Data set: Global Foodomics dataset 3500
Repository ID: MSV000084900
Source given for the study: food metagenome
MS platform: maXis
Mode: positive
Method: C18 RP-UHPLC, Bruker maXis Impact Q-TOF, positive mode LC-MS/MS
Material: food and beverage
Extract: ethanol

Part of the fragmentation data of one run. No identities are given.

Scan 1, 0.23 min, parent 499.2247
strong (>30%): 365.1058
medium (5-30%): 173.1379 175.1197 217.1324 219.0822 267.0447 366.1097 381.0796 499.2227
weak (<5%): 114.0947 203.0549 235.0559 257.1595 481.2141

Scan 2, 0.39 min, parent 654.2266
strong (>30%): 150.0585
medium (5-30%): 104.0531 133.0320 151.0603 276.0892 294.1013 312.1118
weak (<5%): 145.0501 152.0548 254.1645 276.1442 295.1020 313.1152

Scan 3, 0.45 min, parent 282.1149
strong (>30%): 110.0721 123.0784 124.0869
medium (5-30%): 122.0704 134.0973 144.0485 144.0813 151.1243 162.0915 178.0883 204.1133 221.1389 235.1834 253.1109

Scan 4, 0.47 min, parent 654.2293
strong (>30%): 150.0589 311.0746
medium (5-30%): 104.0508 133.0312 149.0186 185.0387 254.1617 276.0891 276.1367 294.1029 312.0782 312.1129 365.1019 467.1320

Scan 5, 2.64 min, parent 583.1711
strong (>30%): 303.0808
medium (5-30%): 172.0399 304.0839 305.0801 558.0135

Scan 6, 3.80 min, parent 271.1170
strong (>30%): 271.1171
medium (5-30%): 86.0991 175.1219 253.1647

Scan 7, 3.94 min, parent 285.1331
strong (>30%): 285.1316
medium (5-30%): 201.0552
weak (<5%): 135.0470 171.0470 229.1469

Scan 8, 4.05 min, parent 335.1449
strong (>30%): 215.1195 259.1095
medium (5-30%): 173.0835 200.0993 201.1031 202.1113 216.1237 246.0999 260.1167 335.1455
weak (<5%): 174.0929 187.1020 188.1047 227.1183

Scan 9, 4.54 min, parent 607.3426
strong (>30%): 230.1160 337.2278
medium (5-30%): 70.0689 133.0626 136.0778 183.1508 185.1686 213.0895 213.1637 217.1368 231.1218 245.1287 365.2223 366.2299

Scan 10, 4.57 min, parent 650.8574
strong (>30%): 201.1250 230.1158 337.2274
medium (5-30%): 136.0771 155.0833 173.1317 183.1538 213.0913 231.1186 252.1365 300.1946 365.2236 594.3295 609.3477

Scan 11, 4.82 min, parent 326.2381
strong (>30%): 211.0994 326.2372
medium (5-30%): 167.0717 212.1028 308.0949
weak (<5%): 137.0611 195.0678 210.0925 213.1030 254.1435 269.1634

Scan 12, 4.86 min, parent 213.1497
strong (>30%): 174.0942 188.1109 202.1250
medium (5-30%): 134.0621 144.0588 146.0634 147.0711 148.0795 158.0986 160.0775 161.0876 176.1105 189.1187 190.1250

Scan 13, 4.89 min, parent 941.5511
strong (>30%): 136.0780 181.1014 292.1348 421.1792 941.5512
medium (5-30%): 197.1311 231.1749 441.3132 617.3032 730.3880 730.9625 731.4684 825.9686 826.4689

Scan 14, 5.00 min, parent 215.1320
strong (>30%): 134.0629 146.0622 148.0787 160.0790 174.0947 188.1105 190.1258 202.1255
medium (5-30%): 147.0697 158.0997 161.0852 162.0945 176.1111 189.1176

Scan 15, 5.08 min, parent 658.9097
strong (>30%): 188.0767 205.1039 211.1503 251.1589 292.1387 364.2458 574.3890
medium (5-30%): 159.0959 183.1557 324.2392 365.2480 376.2091 402.1898 421.2972

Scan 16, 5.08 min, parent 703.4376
strong (>30%): 86.0995 136.0789 199.1872 227.1818 231.1772 258.1172 292.1394 421.1836 647.3619
medium (5-30%): 169.1387 181.1038 183.1542 211.1531 390.2500

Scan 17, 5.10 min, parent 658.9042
strong (>30%): 188.0748 205.1012 211.1497 251.1560 292.1362 364.2426 574.3837
medium (5-30%): 159.0968 183.1536 234.1280 324.2358 365.2439 376.2074 575.3853

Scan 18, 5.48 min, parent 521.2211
strong (>30%): 375.1107
medium (5-30%): 133.0331 281.0984 282.1022 376.1147 377.1042
weak (<5%): 310.1276 327.1053 357.1088

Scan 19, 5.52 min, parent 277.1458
strong (>30%): 201.0493 219.0600
medium (5-30%): 173.0535 202.0512 220.0635 277.1440
weak (<5%): 129.0732 154.0818

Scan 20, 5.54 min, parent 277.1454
strong (>30%): 201.0486 219.0602
medium (5-30%): 171.1230 173.0548 202.0529

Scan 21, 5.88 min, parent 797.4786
strong (>30%): 141.0206 423.3684 424.3710 441.3801
medium (5-30%): 159.0327 163.0633 177.0419 203.1835 215.1842 217.1986 221.1942 405.3594 442.3842 599.4028

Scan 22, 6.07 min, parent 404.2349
strong (>30%): 155.0728 173.0838 387.2075
medium (5-30%): 111.0457 129.0561 174.0871 241.1491 259.1578 388.2100
weak (<5%): 101.0621 147.0682 156.0770 197.1184 389.2117

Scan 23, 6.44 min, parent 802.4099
strong (>30%): 337.2793 556.3112 557.3134
medium (5-30%): 140.0732 152.0729 188.0946 220.0409 338.2820 478.3004 538.3004 586.3225 604.3323 766.3896 802.4088

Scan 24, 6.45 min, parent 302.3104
strong (>30%): 302.3123
medium (5-30%): 88.0768 106.0874 113.0592 202.1271 284.3023
weak (<5%): 104.0538

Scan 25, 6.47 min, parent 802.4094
strong (>30%): 337.2792 556.3116 557.3148
medium (5-30%): 140.0724 152.0735 188.0945 220.0402 294.0789 338.2831 538.3002 586.3221 604.3328 766.3879 802.4102

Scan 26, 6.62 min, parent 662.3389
strong (>30%): 457.2384 662.3357
medium (5-30%): 228.0889 290.0442 308.0562 337.2785 439.2284 458.2423 473.2047 556.3112 622.0366 626.3184 627.3173 644.3240

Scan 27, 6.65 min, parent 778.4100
strong (>30%): 313.2766 371.2458 429.1595 532.3113
medium (5-30%): 140.0730 152.0739 170.0844 314.2842 430.1577 514.3041 533.3140 534.3191 562.3240 580.3292

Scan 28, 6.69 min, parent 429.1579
strong (>30%): 429.1595
medium (5-30%): 337.2108
weak (<5%): 135.1206 184.0773 240.1052

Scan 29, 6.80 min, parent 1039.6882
strong (>30%): 520.3481
medium (5-30%): 104.1089 184.0765 521.3513 522.3538 1039.6877
weak (<5%): 502.3368

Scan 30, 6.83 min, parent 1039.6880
strong (>30%): 520.3478
medium (5-30%): 104.1087 184.0764 521.3510 522.3531 1039.6875
weak (<5%): 502.3374

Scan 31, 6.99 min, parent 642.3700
strong (>30%): 188.0948 339.2950 558.3280
medium (5-30%): 122.0617 140.0725 152.0741 206.1042 220.0408 294.0776 340.2975 540.3176 559.3304 606.3478
weak (<5%): 189.0981

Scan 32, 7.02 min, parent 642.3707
strong (>30%): 339.2943 558.3271
medium (5-30%): 122.0621 140.0723 152.0731 170.0837 188.0947 206.1056 220.0416 294.0780 340.2966 540.3150 559.3298 606.3469

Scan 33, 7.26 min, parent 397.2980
strong (>30%): 395.2827 397.2970
medium (5-30%): 307.2705 379.3236 395.1395

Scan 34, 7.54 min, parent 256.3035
strong (>30%): 200.1109 214.1264 215.1329 228.1417 242.1579
medium (5-30%): 174.0939 187.1034 188.1087 201.1169 202.1241 216.1425 229.1461 230.1597 243.1640

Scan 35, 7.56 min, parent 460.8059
strong (>30%): 89.0623 121.0658 133.0872 165.0914 184.0791 247.2067 315.1870 337.2776 339.2936 459.2558
medium (5-30%): 91.0566 341.2186 407.2069 451.2359

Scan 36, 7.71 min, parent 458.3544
strong (>30%): 89.0616 121.0658 133.0853 165.0926 184.0768 247.2108 291.2399 315.1833
medium (5-30%): 147.0796 163.1141 209.1175 248.2117 337.1702 345.2418

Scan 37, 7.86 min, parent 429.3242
strong (>30%): 429.3228
medium (5-30%): 165.0933

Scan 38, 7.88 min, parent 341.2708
strong (>30%): 283.2670 341.2708
medium (5-30%): 284.2701 328.1603

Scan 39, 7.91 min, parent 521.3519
strong (>30%): 521.3509
medium (5-30%): 184.0770 313.2688 343.2262 519.3387 519.8417

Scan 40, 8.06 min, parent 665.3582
strong (>30%): 663.4731 665.3585
medium (5-30%): 622.0381 663.2494
weak (<5%): 184.0754 427.3105 540.0071 623.0366

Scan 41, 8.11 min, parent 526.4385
strong (>30%): 89.0609 133.0874 177.1138 327.2036 526.4451
medium (5-30%): 134.0898 283.1782

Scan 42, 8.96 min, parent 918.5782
strong (>30%): 597.4934 598.4958
medium (5-30%): 188.0953 599.4965 816.5344 817.5256 900.5632
weak (<5%): 220.0386 268.0613 304.0805 613.4864 864.5441 882.5572 901.5660

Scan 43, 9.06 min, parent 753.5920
strong (>30%): 395.2805
medium (5-30%): 381.3014 382.3026 396.2845 597.4986
weak (<5%): 184.0744 393.3047 397.1698 397.2887 598.4872 609.5170 611.4785 750.5024 751.4710

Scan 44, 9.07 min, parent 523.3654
strong (>30%): 184.0761 523.3659
medium (5-30%): 166.0859 211.0937 267.1222 313.2803 381.3132 520.3412 520.4324 521.3499 521.3824 521.4333

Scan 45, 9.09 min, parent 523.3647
strong (>30%): 523.3649
medium (5-30%): 184.0754 520.4306 521.3484 521.4335
weak (<5%): 104.1106 521.2474

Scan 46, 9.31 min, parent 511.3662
strong (>30%): 511.3649
weak (<5%): 508.3476 508.4336 509.4231

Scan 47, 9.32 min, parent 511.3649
strong (>30%): 511.3658
medium (5-30%): 508.4262 509.3556 509.3943 509.4353
weak (<5%): 184.0760

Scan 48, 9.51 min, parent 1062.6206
strong (>30%): 597.4926 598.4960
medium (5-30%): 220.0388 466.1350 599.4997 816.5236 817.5268 1062.6184
weak (<5%): 152.0713 250.0496 430.1153 448.1256 1026.5981 1044.6091

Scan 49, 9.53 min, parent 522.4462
strong (>30%): 522.4452
medium (5-30%): 184.0759 505.3707 520.4214
weak (<5%): 104.1098 519.3704

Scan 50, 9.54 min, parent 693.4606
strong (>30%): 693.4614
medium (5-30%): 211.0967 437.2180 505.3566 691.5201
weak (<5%): 125.0975 184.0739 212.0989 227.1276 260.2377 438.2273 483.3734 506.3569 690.4835

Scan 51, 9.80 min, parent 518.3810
strong (>30%): 361.1965 417.2592
medium (5-30%): 249.0686 305.1340 362.1988 418.2611 473.3237 474.3257
weak (<5%): 184.0757 306.1362 363.2018

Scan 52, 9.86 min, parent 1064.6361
strong (>30%): 599.5083 600.5119
medium (5-30%): 220.0391 466.1366 601.5156 818.5397 819.5418 1064.6353
weak (<5%): 152.0724 250.0500 430.1147 448.1262 1028.6157 1046.6254

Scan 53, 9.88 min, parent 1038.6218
strong (>30%): 573.4923 574.4959
medium (5-30%): 220.0392 466.1354 575.4997 792.5234 793.5275 1038.6168
weak (<5%): 152.0721 430.1159 448.1254 822.5330 1002.5955 1020.6114

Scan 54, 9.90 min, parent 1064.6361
strong (>30%): 599.5080 600.5111
medium (5-30%): 220.0389 466.1359 601.5147 818.5389 819.5432 1064.6354
weak (<5%): 152.0721 250.0496 430.1144 448.1254 1028.6132 1046.6256

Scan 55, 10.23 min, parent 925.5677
strong (>30%): 290.0425 326.0640
medium (5-30%): 206.0207 308.0525 327.0688 599.5096 621.4891 622.4915 719.4692 888.5435 925.5668
weak (<5%): 623.5057 720.4777 906.5491

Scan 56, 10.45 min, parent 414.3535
strong (>30%): 151.0770
medium (5-30%): 150.0681 152.0803 153.0533 177.0932 191.1086 411.4818 414.3532
weak (<5%): 107.0495 122.0714 123.0819 165.0933 205.1239

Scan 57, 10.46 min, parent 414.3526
strong (>30%): 151.0765
medium (5-30%): 150.0691 152.0833 177.0927 191.1090 414.3548
weak (<5%): 123.0816 137.0598 153.0541 163.1113 164.0857 192.1140 205.1214 411.4814

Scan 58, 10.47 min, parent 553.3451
strong (>30%): 497.2821 498.2880
medium (5-30%): 441.2183 442.2198 499.2849 550.6348 551.6317
weak (<5%): 551.3704

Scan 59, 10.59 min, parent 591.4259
strong (>30%): 313.2751 337.2753 591.4268
medium (5-30%): 123.1179 209.1164 237.1492 263.2379 314.2784 355.2868 391.2484 447.3154 575.5060
weak (<5%): 109.1011 245.2269

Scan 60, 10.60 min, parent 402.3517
strong (>30%): 136.0527 137.0604 138.0670 177.0921 402.3521
medium (5-30%): 121.0657 149.0605 150.0686 163.0764 178.0960 191.1080
weak (<5%): 108.0574 109.0658 149.0970
